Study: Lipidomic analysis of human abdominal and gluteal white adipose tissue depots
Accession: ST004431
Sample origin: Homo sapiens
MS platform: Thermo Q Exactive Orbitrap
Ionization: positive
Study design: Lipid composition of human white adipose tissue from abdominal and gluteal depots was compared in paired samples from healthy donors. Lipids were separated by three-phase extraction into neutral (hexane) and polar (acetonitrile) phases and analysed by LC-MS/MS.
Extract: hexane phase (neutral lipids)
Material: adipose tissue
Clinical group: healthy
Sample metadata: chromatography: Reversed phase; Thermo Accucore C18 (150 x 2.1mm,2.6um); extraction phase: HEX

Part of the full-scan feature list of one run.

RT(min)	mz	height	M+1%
0.23	259.1331	2.7e4	-
0.27	356.8492	2.9e4	-
0.32	356.2787	3.4e4	-
0.32	456.1414	3.0e4	-
0.32	558.4371	2.9e4	-
0.37	251.1646	3.2e4	-
0.37	404.2652	2.9e4	-
0.41	536.8927	4.2e4	-
0.41	402.3588	3.2e4	-
0.45	270.2798	3.5e4	-
0.45	611.5461	3.2e4	-
0.50	531.4095	3.9e4	-
0.50	288.2901	2.9e4	-
0.50	469.3151	2.5e4	-
0.54	295.1909	3.2e4	-
0.54	836.7703	3.0e4	-
0.59	542.4081	2.7e4	-
0.63	346.8408	3.1e4	-
0.63	425.3673	2.8e4	-
0.76	476.3073	1.5e6	-
0.76	520.3338	8.1e5	-
0.76	316.2122	6.3e5	-
0.76	564.3599	4.5e5	-
0.76	430.9145	3.8e5	-
0.76	362.9267	3.2e5	-
0.76	608.3869	2.4e5	-
0.76	652.4130	1.7e5	-
0.76	447.9046	1.4e5	-
0.76	379.9171	1.1e5	-
0.76	696.4392	9.6e4	-
0.81	327.2017	1.6e6	-
0.81	284.2071	1.3e6	-
0.81	328.2136	2.1e5	-
0.81	330.2279	1.8e5	-
0.81	300.8959	1.2e5	-
0.81	560.8727	1.2e5	-
0.81	286.2019	9.6e4	-
0.81	368.8833	9.3e4	-
0.85	270.1916	1.4e6	-
0.85	402.2705	1.4e6	-
0.85	342.2128	1.2e6	14
0.85	298.1866	1.2e6	-
0.85	386.2391	9.8e5	-
0.85	312.2022	8.2e5	-
0.85	328.2334	6.6e5	-
0.85	273.1677	4.3e5	-
0.85	430.2657	4.0e5	-
0.85	298.2230	3.5e5	-
0.85	261.2226	2.9e5	-
0.85	300.2784	2.6e5	-
0.85	372.2597	2.1e5	-
0.85	342.2489	2.1e5	-
0.85	302.1968	6.2e4	-
0.90	268.2124	1.0e6	-
0.90	252.2175	7.8e5	-
0.90	299.1108	5.0e5	-
0.90	255.1575	4.3e5	-
0.90	309.2276	3.9e5	-
0.90	384.2963	2.3e5	-
0.90	293.1965	1.8e5	-
0.90	267.1596	1.2e5	-
0.90	310.2230	8.5e4	-
0.90	258.2071	6.9e4	-
0.99	262.1291	1.1e6	-
0.99	451.2310	2.7e5	-
0.99	299.1847	2.0e5	-
0.99	344.2437	1.1e5	-
0.99	260.2225	8.8e4	-
0.99	302.2332	8.3e4	-
0.99	251.1648	8.2e4	-
0.99	313.2012	5.8e4	-
1.03	300.2903	1.5e6	19
1.03	318.3008	1.1e6	-
1.03	304.3004	1.0e6	24
1.03	357.1476	7.2e5	-
1.03	376.3066	6.9e5	24
1.03	371.1634	6.1e5	-
1.03	414.2858	5.8e5	-
1.03	341.1965	4.5e5	-
1.03	343.2960	4.4e5	-
1.03	417.3019	4.3e5	-
1.03	311.1858	3.7e5	-
1.03	354.2284	3.5e5	-
1.03	371.3275	3.5e5	-
1.03	415.2124	3.3e5	-
1.03	395.3650	3.2e5	-
1.03	598.4446	2.9e5	-
1.03	271.1889	2.9e5	-
1.03	682.3643	2.5e5	-
1.03	474.3075	2.5e5	-
1.03	288.2539	2.4e5	-
1.03	686.4976	2.3e5	-
1.03	356.2439	2.3e5	-
1.03	267.1234	2.2e5	-
1.03	380.3378	2.2e5	-
1.03	285.1336	2.1e5	-
1.03	392.2652	2.1e5	-
1.03	265.1806	2.0e5	-
1.03	460.2942	2.0e5	-
1.03	477.0973	2.0e5	-
1.03	432.2390	1.9e5	-
1.03	382.2592	1.8e5	-
1.03	294.2645	1.7e5	-
1.03	337.2008	1.7e5	-
1.03	336.3116	1.6e5	-
1.03	404.3380	1.6e5	-
1.03	504.3207	1.6e5	-
1.03	491.1131	1.6e5	-
1.03	469.3156	1.5e5	-
1.03	255.1960	1.5e5	-
1.03	358.2956	1.4e5	-
1.03	548.3474	1.4e5	-
1.03	253.1804	1.4e5	-
1.03	359.3720	1.3e5	-
1.03	372.2389	1.3e5	-
1.03	362.2896	1.3e5	-
1.03	323.1858	1.3e5	-
1.03	253.1440	1.1e5	-
1.03	337.2356	1.0e5	-
1.03	358.2594	1.0e5	-
1.03	386.2542	9.8e4	-
1.03	270.3162	9.5e4	-
1.03	370.2233	9.2e4	-
1.03	281.2116	8.5e4	-
1.03	342.2644	8.0e4	-
1.03	358.2233	8.0e4	-
1.03	469.3939	7.8e4	-
1.03	545.4619	7.8e4	-
1.03	416.2682	7.6e4	-
1.03	313.1646	7.3e4	-
1.03	295.1540	7.0e4	-
1.03	905.8373	6.9e4	-
1.03	353.1949	6.8e4	-
1.03	360.2386	6.7e4	-
1.03	316.2489	6.5e4	-
1.03	388.2701	6.1e4	-
1.03	602.9323	5.6e4	-
1.03	275.2010	5.5e4	-
1.03	710.5947	5.4e4	-
1.07	284.3318	1.1e6	20
1.07	326.1968	4.5e5	-
1.07	375.3226	4.3e5	-
1.07	330.3372	4.0e5	-
1.07	385.1788	1.7e5	-
1.07	429.1226	1.2e5	-
1.07	376.2706	1.0e5	-
1.07	318.1918	8.8e4	-
1.07	356.3895	7.7e4	-
1.07	332.2070	7.3e4	-
1.07	346.2232	7.2e4	-
1.07	300.2540	6.8e4	-
1.07	281.1387	5.6e4	-
1.07	696.5791	5.3e4	-
1.07	257.1752	5.3e4	-
1.07	255.1233	4.7e4	-
1.12	297.1701	9.8e4	-
1.16	298.2020	7.3e5	-
1.16	310.2020	4.0e5	-
1.16	293.1752	1.9e5	-
1.16	326.2332	1.6e5	-
1.16	338.2331	1.6e5	-
1.16	274.2020	8.3e4	-
1.16	250.8044	8.3e4	-
1.21	342.2281	2.9e5	-
1.21	425.3170	1.6e5	32
1.21	269.1753	1.0e5	-
1.21	314.2332	7.4e4	-
1.21	319.8801	4.9e4	-
1.21	270.8621	4.3e4	-
1.21	307.2486	3.9e4	-
1.21	315.1801	3.4e4	-
1.25	370.2593	8.8e4	-
1.25	336.8524	4.8e4	-
1.25	263.2011	3.5e4	-
1.30	290.2696	4.4e5	-
1.30	283.1911	4.1e5	19
1.30	325.2015	2.0e5	-
1.30	300.2172	1.7e5	-
1.30	342.3007	7.6e4	-
1.30	369.8279	3.4e4	-
1.35	323.2224	3.9e5	-
1.35	356.2439	3.3e5	-
1.35	299.1761	1.0e5	-
1.35	391.2101	5.5e4	-
1.35	319.2260	4.1e4	-
1.39	348.2388	1.3e6	-
1.39	309.2066	3.4e5	-
1.39	384.2752	1.1e5	-
1.39	268.8650	5.8e4	-
1.39	286.9492	5.0e4	-
1.39	528.3921	3.6e4	-
1.39	460.3284	3.4e4	-
1.44	284.8502	9.2e4	-
1.44	280.8908	8.4e4	-
1.44	368.8230	8.3e4	-
1.44	652.4133	5.4e4	-
1.44	598.5067	4.8e4	-
1.44	361.1995	4.7e4	-
1.44	287.2418	4.4e4	-
1.44	736.6111	3.9e4	-
